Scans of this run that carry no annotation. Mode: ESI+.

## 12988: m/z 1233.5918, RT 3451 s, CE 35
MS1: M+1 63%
'513.079': 36
'560.444': 71
'686.240': 40
'746.499': 74
'793.629': 70
'914.501': 72
'929.731': 43
'951.406': 61
'979.206': 53
'1006.462': 32
'1034.530': 39
'1072.889': 54
'1083.017': 100
'1085.831': 42
'1101.805': 39
'1111.617': 39
'1118.801': 54
'1119.963': 50
'1120.724': 67
'1165.608': 61
'1200.879': 34
'1215.700': 65

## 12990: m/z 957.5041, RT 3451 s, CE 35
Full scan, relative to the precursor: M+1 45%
'601.547': 21
'610.271': 15
'658.450': 19
'696.446': 35
'715.638': 19
'728.442': 19
'729.637': 14
'741.661': 30
'793.605': 14
'806.274': 16
'811.950': 23
'827.461': 100
'828.431': 41
'846.168': 40
'870.103': 58
'893.593': 58
'900.927': 16
'913.889': 22
'921.839': 19
'940.850': 91
'941.564': 23
'943.281': 31

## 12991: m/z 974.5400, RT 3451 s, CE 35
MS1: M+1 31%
'537.289': 8
'544.324': 10
'565.172': 7
'678.348': 21
'712.376': 31
'730.391': 59
'797.363': 5
'825.448': 9
'843.439': 100
'956.534': 19

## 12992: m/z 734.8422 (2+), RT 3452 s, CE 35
'263.112': 11
'486.303': 4
'514.304': 23
'581.420': 6
'629.347': 44
'716.401': 4
'840.437': 74
'873.444': 8
'955.441': 36
'1002.409': 12
'1141.427': 6
'1206.548': 100

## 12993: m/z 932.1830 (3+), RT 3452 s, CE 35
'551.090': 8
'800.429': 6
'819.899': 77
'1019.125': 17
'1075.619': 31
'1882.034': 8
'1900.848': 40
'1904.248': 11
'1931.323': 7
'1943.712': 36
'1944.472': 50
'1951.047': 41
'1954.604': 13
'1960.157': 95
'1963.785': 8
'1968.317': 13
'1973.421': 23
'1981.251': 6
'1982.016': 95
'1984.564': 6
'1990.101': 34
'1997.995': 100

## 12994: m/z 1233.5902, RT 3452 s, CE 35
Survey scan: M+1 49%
'449.375': 11
'588.028': 15
'623.091': 42
'736.482': 25
'737.508': 32
'797.109': 18
'952.524': 20
'954.314': 21
'973.645': 10
'988.545': 61
'1029.095': 31
'1037.222': 13
'1046.403': 100
'1052.835': 41
'1059.668': 41
'1062.661': 45
'1102.894': 11
'1117.463': 25
'1184.305': 50
'1192.669': 51
'1210.600': 18
'1216.148': 10

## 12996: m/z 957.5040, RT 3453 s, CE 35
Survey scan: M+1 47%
'488.440': 21
'539.018': 23
'582.156': 18
'674.041': 18
'676.231': 18
'715.374': 37
'754.455': 37
'793.594': 18
'794.493': 18
'807.895': 37
'812.634': 33
'827.512': 60
'828.429': 100
'842.056': 27
'844.019': 24
'881.885': 18
'893.019': 25
'899.385': 39
'928.711': 28
'937.107': 21
'940.745': 49
'944.641': 28

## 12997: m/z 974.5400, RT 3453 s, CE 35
'544.294': 10
'565.269': 7
'650.416': 7
'678.262': 16
'712.384': 29
'730.447': 59
'825.355': 11
'843.399': 100
'956.455': 16

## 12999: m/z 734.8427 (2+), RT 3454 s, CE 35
'263.162': 27
'486.763': 6
'514.293': 27
'517.469': 12
'523.283': 7
'575.966': 6
'588.439': 6
'596.958': 6
'604.113': 6
'622.703': 12
'629.281': 41
'630.223': 7
'719.418': 10
'721.779': 26
'830.794': 19
'840.554': 47
'857.908': 8
'873.282': 9
'917.281': 11
'955.419': 28
'1002.522': 37
'1206.605': 100

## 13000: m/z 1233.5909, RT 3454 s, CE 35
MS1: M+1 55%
'431.924': 16
'699.639': 19
'739.519': 19
'764.724': 17
'793.203': 68
'896.643': 15
'921.325': 26
'933.264': 22
'936.355': 51
'967.987': 47
'987.448': 22
'1051.989': 24
'1067.084': 24
'1083.562': 19
'1103.695': 33
'1118.720': 17
'1120.208': 42
'1145.689': 39
'1163.698': 21
'1189.221': 34
'1204.836': 21
'1215.670': 100

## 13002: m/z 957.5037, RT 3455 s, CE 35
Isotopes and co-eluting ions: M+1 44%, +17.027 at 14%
'261.010': 25
'492.445': 21
'513.309': 22
'551.579': 39
'599.103': 22
'626.242': 37
'640.338': 26
'697.536': 39
'713.937': 33
'715.398': 20
'727.744': 39
'805.080': 20
'812.520': 28
'827.504': 100
'828.388': 22
'840.230': 24
'865.206': 31
'883.743': 30
'895.702': 21
'909.044': 60
'929.853': 48
'940.237': 21

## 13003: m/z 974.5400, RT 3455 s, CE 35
'537.204': 6
'544.416': 9
'565.123': 7
'650.275': 4
'678.293': 16
'712.474': 32
'730.429': 61
'825.297': 13
'843.384': 100
'956.415': 17

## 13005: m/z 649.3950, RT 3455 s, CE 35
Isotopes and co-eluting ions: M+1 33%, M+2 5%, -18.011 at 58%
'217.985': 16
'324.381': 12
'330.936': 12
'337.306': 15
'370.331': 26
'385.990': 14
'442.229': 21
'460.944': 22
'467.365': 16
'508.386': 57
'544.038': 19
'567.879': 26
'571.498': 16
'583.708': 59
'595.453': 26
'599.002': 25
'605.055': 20
'610.520': 49
'617.347': 100
'627.552': 17
'630.968': 24
'640.415': 31

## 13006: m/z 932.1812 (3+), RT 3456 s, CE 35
'819.977': 51
'1019.157': 11
'1019.900': 6
'1075.678': 31
'1076.296': 10
'1834.815': 12
'1844.572': 45
'1853.712': 6
'1923.038': 20
'1943.359': 100
'1948.525': 10
'1961.177': 57
'1971.893': 6
'1975.742': 20
'1978.895': 7
'1980.304': 6
'1983.553': 36
'1984.507': 94
'1989.397': 10
'1990.419': 15
'1995.264': 73
'1996.672': 11

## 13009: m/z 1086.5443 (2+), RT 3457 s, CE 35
'1818.594': 12
'1849.195': 27
'1852.853': 11
'1861.364': 9
'1878.551': 9
'1884.899': 39
'1917.839': 37
'1918.712': 51
'1935.807': 8
'1959.604': 11
'1964.947': 7
'1970.427': 29
'1974.787': 6
'1976.129': 100
'1978.531': 30
'1982.495': 9
'1983.883': 15
'1987.835': 30
'1989.761': 15
'1995.323': 7
'1998.777': 10
'1999.761': 6

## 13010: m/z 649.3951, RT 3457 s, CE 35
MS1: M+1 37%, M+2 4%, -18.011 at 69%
'370.140': 19
'483.657': 14
'484.331': 20
'504.490': 16
'508.176': 50
'510.501': 9
'517.381': 7
'518.104': 14
'524.271': 11
'537.056': 7
'549.327': 7
'572.922': 20
'574.637': 18
'577.225': 18
'581.391': 10
'590.327': 10
'591.312': 13
'593.490': 7
'599.170': 31
'605.034': 54
'617.386': 100
'631.309': 64

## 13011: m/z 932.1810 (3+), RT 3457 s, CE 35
'645.367': 5
'810.078': 5
'820.054': 79
'857.585': 5
'914.436': 6
'1019.421': 17
'1075.877': 58
'1825.538': 5
'1884.706': 7
'1895.603': 5
'1904.308': 16
'1915.958': 8
'1921.439': 24
'1926.683': 26
'1941.755': 7
'1964.727': 100
'1976.104': 16
'1980.073': 6
'1983.179': 53
'1989.788': 10
'1992.808': 93
'1998.102': 18

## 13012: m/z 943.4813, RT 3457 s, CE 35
'484.485': 24
'497.413': 31
'525.888': 57
'566.584': 7
'711.349': 44
'727.637': 57
'740.768': 29
'745.997': 41
'780.477': 50
'795.559': 24
'828.950': 37
'830.759': 43
'838.528': 18
'861.972': 27
'886.755': 24
'898.565': 12
'899.553': 100
'924.800': 16
'925.410': 15
'926.218': 40

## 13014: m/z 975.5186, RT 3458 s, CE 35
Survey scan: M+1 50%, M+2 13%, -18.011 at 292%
'539.417': 5
'566.436': 8
'567.359': 6
'651.752': 6
'679.247': 10
'680.193': 15
'681.421': 11
'712.792': 11
'713.462': 15
'714.470': 29
'715.475': 11
'730.544': 7
'731.377': 34
'732.371': 62
'733.451': 19
'827.357': 22
'828.442': 11
'844.357': 26
'845.435': 100
'846.500': 58
'958.364': 22
'959.454': 10

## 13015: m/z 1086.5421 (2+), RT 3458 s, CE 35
'1788.782': 5
'1865.505': 10
'1886.168': 16
'1887.627': 14
'1917.757': 4
'1918.571': 8
'1929.232': 4
'1935.645': 25
'1945.796': 6
'1961.047': 25
'1971.702': 10
'1972.694': 7
'1976.747': 100
'1980.010': 5
'1981.596': 5
'1982.271': 5
'1985.910': 8
'1986.772': 12
'1990.109': 13
'1990.785': 5
'1993.844': 7

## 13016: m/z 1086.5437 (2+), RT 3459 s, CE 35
'1857.095': 16
'1906.365': 32
'1928.726': 12
'1931.755': 31
'1955.278': 11
'1968.442': 14
'1972.096': 7
'1982.225': 11
'1984.040': 33
'1988.559': 8
'1989.189': 100
'1992.253': 17
'1993.297': 24
'1996.324': 35
'1999.797': 12

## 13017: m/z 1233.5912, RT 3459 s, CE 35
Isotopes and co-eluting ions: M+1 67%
'439.314': 47
'520.341': 29
'631.882': 37
'661.536': 44
'897.270': 29
'898.793': 57
'933.897': 24
'962.426': 50
'971.845': 53
'977.713': 32
'997.168': 28
'1004.514': 34
'1035.881': 32
'1046.450': 70
'1078.694': 34
'1102.526': 46
'1104.184': 26
'1151.210': 66
'1154.719': 26
'1168.791': 48
'1174.490': 84
'1215.553': 100

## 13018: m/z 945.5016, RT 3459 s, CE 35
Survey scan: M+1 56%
'372.440': 41
'482.916': 33
'491.377': 12
'537.590': 12
'568.383': 43
'579.457': 22
'580.517': 23
'647.274': 32
'686.263': 43
'700.627': 17
'715.711': 37
'768.397': 41
'782.458': 64
'783.642': 57
'796.203': 46
'830.554': 37
'831.743': 26
'832.588': 100
'899.310': 16
'914.261': 14
'927.578': 39
'928.814': 44

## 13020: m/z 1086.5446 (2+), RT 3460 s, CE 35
'1782.019': 5
'1854.586': 44
'1859.303': 5
'1867.820': 18
'1876.145': 6
'1883.894': 7
'1889.745': 5
'1894.589': 11
'1918.266': 5
'1919.776': 4
'1934.645': 11
'1963.020': 7
'1971.554': 7
'1974.792': 19
'1977.723': 6
'1980.530': 61
'1986.681': 22
'1987.935': 4
'1992.329': 100
'1993.372': 59
'1997.028': 8
'1999.826': 31

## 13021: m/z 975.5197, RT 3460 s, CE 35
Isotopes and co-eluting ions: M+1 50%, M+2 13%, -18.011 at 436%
'545.391': 7
'546.437': 7
'567.287': 6
'679.048': 13
'680.449': 12
'681.413': 7
'712.333': 5
'713.449': 23
'714.457': 32
'715.353': 10
'730.383': 9
'731.436': 30
'732.423': 66
'733.466': 13
'765.416': 6
'827.494': 12
'828.494': 8
'844.424': 34
'845.471': 100
'846.447': 51
'958.525': 12
'959.618': 10

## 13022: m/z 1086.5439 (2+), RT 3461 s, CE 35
'1867.954': 47
'1900.657': 49
'1926.156': 42
'1927.450': 23
'1929.476': 66
'1931.569': 98
'1933.743': 100
'1944.479': 31
'1950.506': 68
'1955.455': 56
'1957.016': 84
'1959.481': 51
'1961.116': 53
'1961.891': 21
'1963.304': 57
'1965.195': 46
'1967.892': 27
'1971.747': 20
'1973.077': 41
'1974.917': 23
'1987.767': 41
'1992.874': 44

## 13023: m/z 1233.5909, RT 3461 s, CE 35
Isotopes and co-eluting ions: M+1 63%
'360.987': 29
'412.851': 12
'480.529': 18
'565.336': 23
'624.116': 21
'712.532': 23
'785.441': 11
'789.427': 35
'814.832': 16
'1002.670': 36
'1015.472': 11
'1017.479': 40
'1029.851': 30
'1045.790': 13
'1059.501': 24
'1065.520': 47
'1092.082': 16
'1142.756': 19
'1149.869': 16
'1158.168': 64
'1176.682': 100
'1208.198': 20

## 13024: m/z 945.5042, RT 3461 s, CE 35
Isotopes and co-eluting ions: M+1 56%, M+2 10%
'437.327': 34
'439.495': 41
'486.676': 30
'532.733': 22
'582.362': 21
'588.981': 30
'597.270': 35
'615.241': 18
'715.491': 88
'717.545': 22
'756.130': 37
'780.699': 61
'782.606': 25
'799.908': 69
'814.464': 23
'831.589': 53
'855.829': 24
'879.733': 62
'900.528': 29
'926.740': 45
'927.682': 22
'931.765': 100

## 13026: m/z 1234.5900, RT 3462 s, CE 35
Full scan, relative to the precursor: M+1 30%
'520.332': 20
'543.573': 23
'737.134': 31
'760.099': 27
'767.602': 38
'813.356': 36
'879.945': 37
'904.820': 74
'916.507': 25
'917.705': 31
'925.246': 22
'971.912': 36
'998.383': 21
'1011.740': 43
'1015.959': 44
'1064.657': 27
'1067.689': 41
'1105.968': 32
'1115.743': 55
'1133.361': 53
'1189.839': 79
'1216.102': 100

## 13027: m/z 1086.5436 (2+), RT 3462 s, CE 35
'1873.260': 16
'1874.055': 39
'1879.953': 34
'1898.567': 6
'1909.044': 24
'1918.391': 7
'1919.956': 23
'1928.417': 7
'1934.791': 25
'1937.098': 8
'1953.698': 8
'1959.770': 7
'1961.540': 55
'1972.446': 12
'1981.248': 8
'1982.388': 7
'1991.689': 20
'1992.970': 96
'1994.025': 5
'1995.078': 100
'1996.218': 12
'1999.813': 6

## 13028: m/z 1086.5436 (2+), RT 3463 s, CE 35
'1732.224': 8
'1835.625': 100
'1852.700': 6
'1855.117': 8
'1864.069': 8
'1913.620': 10
'1928.516': 6
'1935.911': 13
'1939.340': 18
'1950.030': 51
'1952.343': 7
'1953.913': 7
'1957.484': 27
'1966.398': 14
'1967.271': 6
'1970.199': 10
'1986.608': 13
'1987.444': 8
'1990.235': 21
'1991.202': 42
'1992.432': 11
'1995.750': 32

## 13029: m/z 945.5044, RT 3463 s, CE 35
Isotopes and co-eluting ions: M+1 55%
'421.305': 40
'439.369': 30
'579.476': 9
'597.258': 30
'615.399': 33
'683.515': 15
'709.880': 17
'765.065': 9
'766.720': 46
'780.184': 16
'796.417': 9
'813.443': 8
'814.502': 20
'823.047': 100
'825.251': 10
'828.443': 19
'830.669': 9
'846.910': 11
'879.662': 66
'881.931': 9
'927.317': 21
'930.315': 10

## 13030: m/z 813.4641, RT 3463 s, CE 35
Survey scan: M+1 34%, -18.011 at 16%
'360.085': 8
'437.422': 22
'438.417': 27
'439.434': 45
'457.409': 30
'526.186': 8
'537.392': 36
'582.525': 14
'597.433': 25
'613.448': 26
'615.396': 100
'629.686': 10
'647.194': 11
'667.759': 8
'682.049': 18
'700.533': 20
'706.063': 20
'723.914': 6
'728.347': 14
'750.783': 11
'792.663': 13
'795.598': 34

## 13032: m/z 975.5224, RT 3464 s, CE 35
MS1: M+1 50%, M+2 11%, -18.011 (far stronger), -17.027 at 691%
'537.259': 5
'544.286': 13
'565.199': 9
'678.304': 14
'712.411': 36
'713.511': 8
'730.398': 65
'731.425': 17
'825.362': 12
'843.408': 100
'844.431': 32
'956.468': 15
'957.484': 7

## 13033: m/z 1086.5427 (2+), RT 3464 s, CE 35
'882.763': 11
'1791.364': 100
'1896.205': 84
'1918.400': 11
'1923.484': 15
'1925.410': 11
'1934.069': 13
'1936.518': 72
'1937.144': 17
'1940.483': 41
'1944.628': 65
'1949.250': 60
'1950.842': 17
'1953.774': 35
'1956.100': 15
'1964.354': 17
'1979.414': 28
'1983.013': 57
'1985.847': 36
'1992.206': 14
'1993.886': 49
'1994.630': 41

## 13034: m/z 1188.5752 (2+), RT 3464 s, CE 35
'1721.683': 4
'1749.608': 6
'1779.608': 9
'1855.966': 6
'1882.755': 18
'1885.016': 9
'1896.576': 4
'1902.575': 19
'1903.592': 31
'1942.095': 17
'1954.318': 89
'1955.285': 23
'1967.361': 18
'1973.896': 4
'1977.165': 9
'1979.209': 5
'1980.855': 10
'1983.003': 17
'1985.131': 17
'1988.897': 7
'1990.487': 100
'1991.513': 4

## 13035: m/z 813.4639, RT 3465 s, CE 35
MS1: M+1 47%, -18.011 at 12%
'339.247': 33
'403.251': 17
'419.397': 27
'421.329': 16
'439.485': 79
'448.347': 12
'453.334': 12
'527.543': 12
'534.447': 15
'563.834': 19
'568.958': 12
'596.234': 14
'597.485': 32
'615.242': 88
'633.383': 16
'648.415': 21
'665.338': 16
'667.166': 38
'681.795': 57
'696.344': 17
'769.381': 55
'795.229': 100

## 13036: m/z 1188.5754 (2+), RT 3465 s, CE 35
'1876.918': 5
'1888.520': 81
'1900.820': 32
'1953.755': 9
'1955.956': 5
'1959.572': 29
'1960.906': 6
'1965.476': 20
'1967.366': 11
'1981.554': 6
'1984.355': 100
'1992.307': 83
'1994.380': 30
'1995.521': 20

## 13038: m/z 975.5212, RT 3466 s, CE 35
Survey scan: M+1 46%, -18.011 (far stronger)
'537.254': 6
'544.290': 14
'565.275': 10
'650.250': 6
'678.350': 15
'679.283': 5
'712.450': 32
'713.478': 11
'730.365': 70
'731.380': 25
'815.339': 4
'825.316': 12
'826.460': 7
'843.410': 100
'844.408': 49
'938.565': 4
'956.526': 15
'957.529': 10

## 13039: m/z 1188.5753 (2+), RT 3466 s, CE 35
'1875.167': 7
'1876.896': 15
'1899.982': 22
'1906.558': 12
'1910.160': 30
'1931.036': 56
'1939.577': 22
'1942.698': 12
'1945.909': 40
'1947.447': 31
'1957.279': 36
'1960.025': 100
'1968.178': 12
'1974.878': 15
'1982.573': 60
'1986.138': 56
'1988.162': 11
'1990.134': 9
'1991.868': 10
'1993.398': 55
'1994.681': 26
'1997.531': 23

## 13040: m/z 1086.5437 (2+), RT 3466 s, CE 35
'1782.704': 15
'1804.866': 40
'1807.656': 14
'1864.584': 88
'1933.093': 38
'1936.568': 14
'1937.522': 15
'1941.264': 43
'1946.745': 20
'1950.530': 29
'1956.988': 19
'1963.149': 19
'1966.684': 27
'1967.326': 16
'1970.101': 13
'1976.007': 19
'1977.763': 23
'1980.294': 25
'1981.441': 100
'1988.617': 27
'1995.068': 15
'1999.006': 14

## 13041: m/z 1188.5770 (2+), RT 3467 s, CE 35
'1881.582': 55
'1893.357': 13
'1910.837': 8
'1915.869': 5
'1922.149': 24
'1926.145': 16
'1934.131': 9
'1943.705': 16
'1946.401': 19
'1954.314': 10
'1968.201': 10
'1970.906': 59
'1975.380': 100
'1982.828': 93
'1988.249': 71
'1989.679': 36
'1993.865': 9
'1994.600': 23
'1995.257': 6
'1996.550': 9

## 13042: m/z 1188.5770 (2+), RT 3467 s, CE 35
'1774.383': 4
'1830.834': 5
'1883.090': 4
'1885.714': 7
'1939.766': 43
'1946.079': 10
'1950.315': 6
'1951.739': 8
'1953.341': 85
'1964.234': 8
'1965.765': 8
'1966.715': 5
'1969.421': 6
'1977.552': 14
'1979.356': 11
'1980.930': 40
'1984.154': 7
'1988.255': 38
'1991.099': 25
'1992.594': 100
'1996.738': 13
'1998.395': 39

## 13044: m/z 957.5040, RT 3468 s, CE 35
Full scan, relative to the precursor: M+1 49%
'368.195': 33
'393.404': 24
'581.577': 29
'684.605': 48
'685.666': 11
'695.421': 34
'764.424': 47
'783.778': 20
'826.847': 100
'844.207': 33
'851.710': 36
'912.403': 67
'940.428': 53

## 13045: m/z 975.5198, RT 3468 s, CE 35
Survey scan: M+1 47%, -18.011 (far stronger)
'537.194': 7
'544.233': 15
'545.435': 7
'565.288': 9
'650.367': 7
'651.315': 5
'678.351': 15
'679.275': 7
'712.420': 45
'713.448': 24
'730.355': 69
'731.447': 41
'797.448': 5
'825.325': 19
'826.372': 8
'843.410': 100
'844.422': 75
'956.549': 17
'957.525': 15

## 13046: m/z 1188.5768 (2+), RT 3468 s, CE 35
'1840.827': 15
'1861.328': 4
'1898.878': 7
'1924.494': 44
'1941.167': 5
'1957.745': 11
'1964.511': 10
'1966.797': 8
'1974.401': 18
'1978.050': 21
'1981.369': 9
'1983.859': 40
'1992.175': 52
'1995.688': 6
'1997.361': 5
'1999.825': 100

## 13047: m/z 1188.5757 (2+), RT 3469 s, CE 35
'1888.873': 4
'1894.170': 12
'1906.132': 8
'1913.616': 7
'1920.471': 7
'1932.313': 16
'1940.533': 8
'1945.682': 4
'1964.840': 9
'1966.328': 7
'1979.953': 6
'1982.042': 48
'1984.449': 24
'1987.840': 100
'1991.736': 8
'1996.937': 11
'1999.830': 9

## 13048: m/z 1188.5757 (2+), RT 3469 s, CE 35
'1791.832': 7
'1821.020': 22
'1896.471': 6
'1913.776': 32
'1921.972': 100
'1936.285': 19
'1941.180': 16
'1948.468': 5
'1957.279': 25
'1962.684': 5
'1969.032': 15
'1972.125': 15
'1973.658': 12
'1974.863': 6
'1975.694': 5
'1976.813': 13
'1977.499': 23
'1980.975': 7
'1990.035': 7
'1992.772': 59
'1994.393': 10
'1998.058': 21

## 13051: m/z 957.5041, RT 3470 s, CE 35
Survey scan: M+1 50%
'419.325': 13
'437.235': 36
'438.119': 10
'455.382': 39
'472.874': 6
'595.284': 15
'613.373': 44
'619.247': 13
'631.087': 32
'795.274': 7
'811.171': 100
'812.370': 7
'843.096': 5
'938.972': 7
'946.324': 4

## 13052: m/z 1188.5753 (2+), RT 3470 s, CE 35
'1823.281': 19
'1880.224': 10
'1887.377': 5
'1892.653': 67
'1898.644': 35
'1908.221': 23
'1918.339': 15
'1926.430': 9
'1948.993': 74
'1951.703': 10
'1968.121': 4
'1980.628': 26
'1982.238': 12
'1986.398': 9
'1987.740': 30
'1990.641': 79
'1996.466': 100
'1999.801': 5

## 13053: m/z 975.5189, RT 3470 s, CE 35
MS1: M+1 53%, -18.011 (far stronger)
'544.462': 4
'545.511': 8
'678.385': 5
'679.326': 11
'712.383': 12
'713.400': 33
'714.415': 12
'730.486': 21
'731.427': 51
'732.549': 17
'826.235': 10
'827.455': 8
'843.432': 19
'844.409': 100
'845.399': 48
'957.447': 14
'958.514': 13

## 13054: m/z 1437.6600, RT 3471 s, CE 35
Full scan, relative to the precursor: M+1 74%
'671.567': 9
'808.111': 5
'901.730': 7
'959.606': 14
'962.662': 16
'990.623': 11
'1060.705': 8
'1099.475': 7
'1109.743': 5
'1138.395': 33
'1155.694': 48
'1159.784': 35
'1224.724': 17
'1286.681': 100
'1329.700': 33
'1337.531': 20
'1348.968': 22
'1418.553': 21

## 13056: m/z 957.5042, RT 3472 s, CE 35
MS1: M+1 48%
'564.041': 77
'620.218': 50
'678.650': 100
'807.480': 35
'826.408': 25
'938.905': 72

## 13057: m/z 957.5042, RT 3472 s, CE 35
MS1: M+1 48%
'419.350': 9
'437.323': 32
'455.308': 28
'595.340': 19
'613.292': 36
'619.123': 12
'631.072': 42
'649.150': 7
'795.107': 8
'811.159': 100

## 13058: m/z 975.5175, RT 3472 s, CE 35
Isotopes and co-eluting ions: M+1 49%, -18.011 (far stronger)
'538.430': 5
'544.433': 7
'545.294': 10
'615.585': 6
'651.191': 5
'679.423': 17
'712.521': 10
'713.439': 25
'714.435': 14
'730.379': 18
'731.479': 50
'732.396': 26
'826.229': 9
'827.493': 13
'843.546': 10
'844.476': 100
'845.492': 45
'957.396': 15
'958.565': 15

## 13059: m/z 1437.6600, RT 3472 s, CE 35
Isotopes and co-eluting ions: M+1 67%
'553.313': 13
'753.863': 13
'760.036': 17
'775.313': 13
'790.454': 53
'825.385': 13
'839.545': 13
'879.088': 14
'984.291': 11
'1033.479': 100
'1112.375': 35
'1171.307': 23
'1175.575': 28
'1292.751': 19
'1323.507': 16
'1337.936': 34
'1340.016': 33
'1356.228': 20
'1359.108': 77
'1361.949': 33
'1393.416': 31

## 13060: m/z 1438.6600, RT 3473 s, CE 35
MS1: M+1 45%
'602.408': 16
'628.959': 16
'662.482': 33
'701.522': 13
'852.230': 13
'877.219': 14
'976.682': 38
'1006.485': 15
'1046.758': 17
'1134.760': 21
'1143.556': 36
'1212.189': 29
'1217.945': 34
'1245.745': 13
'1289.970': 41
'1306.474': 12
'1323.688': 100
'1324.703': 14
'1355.706': 14
'1393.170': 14
'1414.472': 43
'1419.628': 18

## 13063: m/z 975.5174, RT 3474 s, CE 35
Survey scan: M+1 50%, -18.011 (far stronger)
'545.307': 12
'678.249': 11
'679.284': 16
'680.427': 22
'681.491': 9
'703.522': 13
'712.590': 8
'713.447': 42
'714.174': 19
'730.191': 12
'731.418': 87
'732.411': 49
'791.827': 9
'816.502': 11
'826.163': 22
'843.410': 22
'844.420': 100
'845.515': 100
'856.352': 15
'957.644': 14
'958.390': 11
'961.678': 10

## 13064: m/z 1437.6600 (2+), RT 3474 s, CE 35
'1776.137': 4
'1953.919': 6
'1955.040': 4
'1956.232': 46
'1958.262': 8
'1963.564': 5
'1966.482': 4
'1977.720': 10
'1983.603': 39
'1987.606': 19
'1988.779': 100
'1992.451': 51
'1993.676': 16
'1998.554': 5

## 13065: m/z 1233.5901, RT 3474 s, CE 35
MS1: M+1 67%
'526.129': 10
'697.654': 18
'760.539': 100
'767.882': 10
'811.543': 56
'812.693': 65
'890.316': 15
'1054.900': 47
'1101.311': 99
'1102.115': 8
'1111.304': 40
'1170.899': 32
'1200.706': 42

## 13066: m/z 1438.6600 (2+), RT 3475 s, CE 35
'1838.622': 4
'1863.765': 6
'1895.965': 11
'1904.100': 12
'1939.912': 8
'1954.386': 100
'1958.111': 7
'1972.270': 7
'1974.429': 30
'1982.669': 6
'1990.675': 42

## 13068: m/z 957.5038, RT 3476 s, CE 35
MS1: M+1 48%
'376.403': 26
'511.612': 16
'528.541': 16
'543.373': 16
'600.394': 30
'615.329': 24
'656.356': 24
'663.470': 53
'680.594': 16
'695.576': 15
'750.528': 18
'778.561': 21
'793.585': 24
'798.314': 89
'813.140': 26
'827.443': 22
'828.568': 100
'844.038': 28
'913.315': 64
'927.081': 94
'930.458': 19
'941.556': 43

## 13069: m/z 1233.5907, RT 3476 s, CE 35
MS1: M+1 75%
'535.237': 18
'732.567': 100
'873.322': 14
'900.747': 92
'995.528': 48
'1007.579': 51
'1029.488': 16
'1087.123': 26
'1137.668': 35
'1206.996': 18
'1214.725': 75
'1216.469': 37
'1217.190': 46
'1219.531': 21
'1223.948': 51

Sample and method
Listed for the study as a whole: food metagenome, blank sample
Acquired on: LTQ-FT (Thermo Fisher Scientific)
Run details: food: Natto; organism: food metagenome
Dataset: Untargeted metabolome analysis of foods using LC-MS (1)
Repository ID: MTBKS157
